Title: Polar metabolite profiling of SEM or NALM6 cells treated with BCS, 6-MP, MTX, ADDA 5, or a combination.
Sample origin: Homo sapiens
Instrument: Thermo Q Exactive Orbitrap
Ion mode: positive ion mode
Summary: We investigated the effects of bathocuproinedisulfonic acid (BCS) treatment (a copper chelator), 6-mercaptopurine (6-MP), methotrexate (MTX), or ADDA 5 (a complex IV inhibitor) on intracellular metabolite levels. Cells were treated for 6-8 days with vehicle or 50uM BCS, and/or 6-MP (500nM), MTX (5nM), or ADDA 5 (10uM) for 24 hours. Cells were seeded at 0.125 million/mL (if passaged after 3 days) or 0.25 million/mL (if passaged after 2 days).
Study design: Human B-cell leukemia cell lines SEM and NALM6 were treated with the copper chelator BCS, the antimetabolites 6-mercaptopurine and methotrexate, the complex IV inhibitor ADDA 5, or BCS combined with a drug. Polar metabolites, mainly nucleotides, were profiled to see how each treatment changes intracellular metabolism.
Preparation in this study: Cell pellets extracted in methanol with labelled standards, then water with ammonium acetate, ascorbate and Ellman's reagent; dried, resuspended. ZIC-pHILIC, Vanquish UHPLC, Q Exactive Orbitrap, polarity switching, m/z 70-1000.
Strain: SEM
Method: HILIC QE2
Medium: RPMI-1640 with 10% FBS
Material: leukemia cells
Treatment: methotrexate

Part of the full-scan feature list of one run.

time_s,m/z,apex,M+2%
603,147.073,1.3e5,-
603,264.107,1.3e5,-
605,448.047,8.2e5,-
605,328.124,1.8e5,-
605,243.061,1.4e5,-
605,301.053,1.3e5,-
605,271.104,1.3e5,-
606,158.154,6.4e5,-
606,321.045,6.0e5,-
606,499.063,4.9e5,-
606,602.156,4.8e5,-
606,489.114,2.8e5,-
606,71.073,2.2e5,-
606,295.102,2.0e5,-
606,188.055,1.8e5,-
606,200.184,1.7e5,-
606,243.050,1.5e5,-
606,953.152,1.5e5,-
606,122.060,1.3e5,-
606,411.124,1.3e5,-
608,460.074,7.6e5,-
608,180.066,3.9e5,-
608,277.150,3.1e5,-
608,292.114,2.7e5,-
608,143.034,2.1e5,-
608,379.059,2.0e5,-
608,450.005,1.4e5,-
609,114.091,1.5e6,-
609,280.102,4.9e5,-
609,321.054,4.8e5,-
609,339.070,2.5e5,-
609,191.164,1.6e5,-
611,302.087,1.5e6,-
611,205.082,1.2e6,-
611,289.103,2.2e5,-
611,611.100,2.1e5,-
611,255.061,2.0e5,-
611,273.119,1.5e5,-
612,245.113,1.1e6,-
612,177.087,7.2e5,-
612,74.023,4.9e5,-
612,259.092,4.6e5,-
612,184.090,4.5e5,-
612,215.103,3.6e5,-
612,198.076,3.5e5,-
612,245.077,3.5e5,-
612,175.071,2.9e5,-
612,262.092,2.7e5,-
614,88.076,8.5e5,-
614,450.018,3.9e5,-
614,166.085,3.2e5,-
614,184.092,3.2e5,-
614,184.100,2.7e5,-
614,184.052,2.6e5,-
614,965.098,2.4e5,-
614,166.054,2.3e5,-
614,335.058,2.0e5,-
614,132.054,2.0e5,-
614,256.093,1.9e5,-
614,642.031,1.6e5,-
614,252.107,1.3e5,-
614,190.050,1.2e5,-
615,773.151,7.4e5,-
615,235.056,3.3e5,-
615,426.991,3.3e5,-
615,194.066,2.6e5,-
615,150.128,2.5e5,-
615,385.070,2.3e5,-
615,384.093,2.0e5,-
615,422.036,1.8e5,-
615,136.039,1.8e5,-
615,172.141,1.3e5,-
617,167.068,1.2e6,-
617,265.103,7.9e5,-
617,405.009,7.0e5,-
617,72.044,6.8e5,-
617,289.237,5.4e5,-
617,429.039,5.4e5,-
617,391.134,3.5e5,-
617,103.039,2.8e5,-
617,406.097,2.3e5,-
617,338.061,2.2e5,-
617,222.097,1.7e5,-
617,241.082,1.6e5,-
617,407.129,1.4e5,-
617,377.119,1.4e5,-
617,341.097,1.3e5,-
618,251.087,5.7e5,-
618,305.098,4.6e5,-
618,429.059,3.6e5,-
618,190.071,3.3e5,-
618,292.102,3.1e5,-
618,247.092,2.7e5,-
618,238.092,2.7e5,-
618,228.050,2.5e5,-
618,335.108,2.3e5,-
618,625.114,2.2e5,-
618,149.058,2.1e5,-
618,139.050,2.1e5,-
618,178.123,2.0e5,-
618,89.060,1.9e5,-
618,153.066,1.8e5,-
618,484.129,1.5e5,-
618,194.045,1.5e5,-
618,147.092,1.3e5,-
620,166.077,1.2e6,-
620,630.070,1.1e6,-
620,239.066,9.3e5,-
620,415.080,8.8e5,-
620,303.082,7.6e5,-
620,310.113,5.6e5,-
620,295.113,4.5e5,-
620,446.093,4.0e5,-
620,324.059,3.7e5,-
620,287.087,2.8e5,-
620,166.014,2.4e5,-
620,431.093,2.2e5,-
620,259.056,2.0e5,-
620,184.049,1.9e5,-
620,392.118,1.9e5,-
620,447.071,1.8e5,-
620,460.203,1.7e5,-
620,338.341,1.7e5,-
620,274.092,1.7e5,-
620,160.006,1.5e5,-
620,755.139,1.3e5,-
621,276.119,6.9e5,-
621,254.087,5.1e5,-
621,348.070,4.0e5,-
621,615.153,3.0e5,-
621,143.045,2.0e5,-
621,452.103,1.9e5,-
621,223.092,1.8e5,-
621,243.050,1.6e5,-
622,98.984,5.2e5,-
622,178.071,4.6e5,-
622,309.092,4.4e5,-
622,211.045,4.4e5,-
622,365.118,3.9e5,-
622,216.050,3.1e5,-
622,263.076,2.8e5,-
622,193.034,2.8e5,-
622,652.052,2.8e5,-
622,148.054,2.7e5,-
622,148.055,2.6e5,-
622,213.160,2.5e5,-
622,436.108,2.3e5,-
622,396.113,2.2e5,-
622,347.108,2.2e5,-
622,449.104,2.1e5,-
622,163.133,1.8e5,-
622,275.076,1.7e5,-
622,118.065,1.7e5,-
622,469.130,1.7e5,-
622,299.087,1.6e5,-
622,386.118,1.2e5,-
624,266.087,1.2e6,-
624,228.071,1.2e6,-
624,171.138,1.1e6,-
624,157.013,7.5e5,-
624,132.029,6.4e5,-
624,129.018,5.8e5,-
624,175.024,4.9e5,-
624,356.129,4.8e5,-
624,215.066,4.7e5,-
624,301.066,4.2e5,-
624,358.098,4.2e5,-
624,344.058,3.6e5,-
624,202.071,3.3e5,-
624,113.023,3.2e5,-
624,410.073,3.1e5,-
624,323.108,3.1e5,-
624,100.039,3.0e5,-
624,144.029,3.0e5,-
624,197.045,2.7e5,-
624,410.129,2.5e5,-
624,215.055,2.4e5,-
624,577.090,2.1e5,-
624,86.060,2.0e5,-
624,285.094,2.0e5,-
624,380.118,1.9e5,-
624,420.097,1.9e5,-
624,127.050,1.9e5,-
624,170.045,1.9e5,-
624,817.141,1.8e5,-
624,229.082,1.6e5,-
624,393.114,1.5e5,-
625,276.071,1.3e6,-
625,128.034,1.2e6,-
625,324.092,9.9e5,-
625,131.034,8.9e5,-
625,338.119,8.0e5,-
625,235.092,5.3e5,-
625,360.113,4.9e5,-
625,757.087,4.6e5,-
625,218.066,4.1e5,-
625,335.097,4.1e5,-
625,132.066,4.0e5,-
625,425.053,3.9e5,-
625,532.115,3.3e5,-
625,126.019,3.1e5,-
625,110.024,2.9e5,-
625,224.055,2.3e5,-
625,307.065,2.3e5,-
625,116.034,2.3e5,-
625,172.024,2.2e5,-
625,256.030,2.2e5,-
625,325.076,2.0e5,-
625,167.045,2.0e5,-
625,189.087,1.9e5,-
625,310.124,1.8e5,-
625,466.118,1.6e5,-
625,423.124,1.6e5,-
625,472.129,1.6e5,-
627,156.029,1.2e6,-
627,224.076,1.1e6,-
627,146.045,1.0e6,-
627,351.103,9.0e5,-
627,365.069,8.5e5,-
627,215.016,6.5e5,-
627,428.083,6.5e5,-
627,451.119,6.4e5,-
627,286.055,4.3e5,-
627,173.056,4.1e5,-
627,141.041,3.9e5,-
627,155.045,3.8e5,-
627,225.072,3.5e5,-
627,209.077,3.4e5,-
627,433.039,3.3e5,-
627,268.102,3.2e5,-
627,187.071,2.9e5,-
627,451.050,2.3e5,-
627,245.065,2.3e5,-
627,376.098,2.2e5,-
627,345.043,2.1e5,-
627,475.095,2.0e5,-
627,252.071,1.6e5,-
627,254.066,1.5e5,-
627,444.043,1.4e5,-
627,97.028,1.4e5,-
627,419.093,1.3e5,-
628,213.048,1.4e6,-
628,384.077,1.4e6,-
628,368.082,1.2e6,-
628,366.066,1.0e6,-
628,112.039,9.3e5,-
628,340.087,9.0e5,-
628,385.060,8.0e5,-
628,248.076,6.7e5,-
628,234.061,6.5e5,-
628,186.062,5.4e5,-
628,305.050,5.3e5,-
628,258.061,5.1e5,-
628,242.066,4.9e5,-
628,285.071,3.8e5,-
628,314.050,3.5e5,-
628,351.043,3.3e5,-
628,272.076,3.2e5,-
628,239.139,3.2e5,-
628,290.050,3.1e5,-
628,172.153,3.0e5,-
628,231.061,3.0e5,-
628,367.050,2.9e5,-
628,217.082,2.8e5,-
628,462.054,2.8e5,-
628,249.071,2.6e5,-
628,312.092,2.3e5,-
628,378.103,2.2e5,-
628,366.084,2.1e5,-
628,118.050,2.0e5,-
628,268.045,2.0e5,-
628,463.119,1.9e5,-
628,284.097,1.8e5,-
628,197.056,1.8e5,-
628,379.098,1.7e5,-
628,323.060,1.7e5,-
628,287.039,1.6e5,-
628,258.080,1.5e5,-
628,281.098,1.3e5,-
628,228.232,1.2e5,-
630,164.055,1.5e6,-
630,206.066,1.1e6,-
630,290.087,6.5e5,-
630,415.119,3.7e5,-
630,274.055,2.9e5,-
630,142.050,2.8e5,-
630,279.090,2.6e5,-
630,154.050,2.6e5,-
630,90.055,2.6e5,-
630,172.061,2.3e5,-
630,491.090,2.2e5,-
630,433.108,1.9e5,-
630,206.045,1.7e5,-
630,114.055,1.7e5,-
630,320.097,1.7e5,-
630,236.124,1.6e5,-
630,261.060,1.4e5,-
630,388.048,1.3e5,-
630,130.159,1.3e5,-
630,262.056,1.3e5,-
631,363.054,5.8e5,-
631,160.060,5.5e5,-
631,248.124,4.0e5,-
631,277.066,3.7e5,-
631,353.107,2.9e5,-
631,188.055,2.8e5,-
631,193.082,1.9e5,-
631,270.060,1.5e5,-
631,373.087,1.5e5,-
631,181.061,1.4e5,-
633,168.029,1.5e6,-
633,226.056,1.3e6,-
633,158.045,1.0e6,-
633,141.018,4.9e5,-
633,307.077,4.2e5,-
633,169.013,3.9e5,-
633,140.034,3.6e5,-
633,247.056,3.5e5,-
633,394.109,2.8e5,-
633,182.045,2.8e5,-
633,200.056,2.5e5,-
633,421.108,2.2e5,-
633,381.113,2.1e5,-
633,426.124,1.6e5,-
633,414.060,1.6e5,-
633,385.037,1.3e5,-
633,194.118,1.2e5,-
634,171.113,8.3e5,-
634,273.071,6.4e5,-
634,186.040,6.1e5,-
634,367.098,4.6e5,-
634,571.125,3.9e5,-
634,391.067,3.0e5,-
634,210.040,2.2e5,-
634,444.079,2.1e5,-
634,607.101,2.0e5,-
634,426.068,2.0e5,-
634,300.071,1.7e5,-
634,111.008,1.5e5,-
634,143.034,1.4e5,-
634,218.077,1.3e5,-
636,221.077,8.5e5,-
636,354.102,5.3e5,-
636,262.103,2.9e5,-
636,439.020,2.7e5,-
636,246.985,2.4e5,-
636,364.087,2.1e5,-
636,360.092,1.8e5,-
636,350.119,1.6e5,-
636,255.061,1.6e5,-
637,337.087,1.5e6,-
637,288.071,8.7e5,-
637,187.021,2.2e5,-
637,449.034,2.1e5,-
637,355.097,1.8e5,-
637,194.085,1.5e5,-
639,171.040,2.2e5,-
639,392.081,1.8e5,-
639,315.082,1.8e5,-
640,391.086,1.3e5,-
641,359.070,3.8e5,-
641,246.061,3.4e5,-
641,201.051,2.7e5,-
641,245.113,2.7e5,-
641,95.060,2.4e5,-
641,232.140,1.4e5,-
643,371.129,7.1e5,-
643,390.102,3.3e5,-
643,375.089,3.2e5,-
643,248.087,1.7e5,-
643,301.053,1.4e5,-
643,567.102,1.2e5,-
644,347.058,5.0e5,-
644,332.108,3.4e5,-
644,209.003,3.0e5,-
644,290.145,1.7e5,-
644,602.956,1.6e5,-
644,433.095,1.6e5,-
644,329.048,1.4e5,-
644,342.102,1.3e5,-
644,234.077,1.3e5,-
646,335.073,6.4e5,-
646,357.055,1.6e5,-
646,146.165,1.4e5,-
649,598.000,1.4e6,13
649,264.071,8.5e5,-
649,626.119,2.3e5,-
649,317.048,2.1e5,-
649,326.108,1.3e5,-
650,319.077,1.1e6,-
650,230.027,9.5e5,-
650,295.077,7.9e5,-
650,280.066,4.0e5,-
650,342.043,3.3e5,-
650,203.053,3.2e5,-
650,394.097,2.7e5,-
650,232.043,2.1e5,-
650,517.130,1.3e5,-
652,306.082,5.9e5,-
652,223.075,4.7e5,-
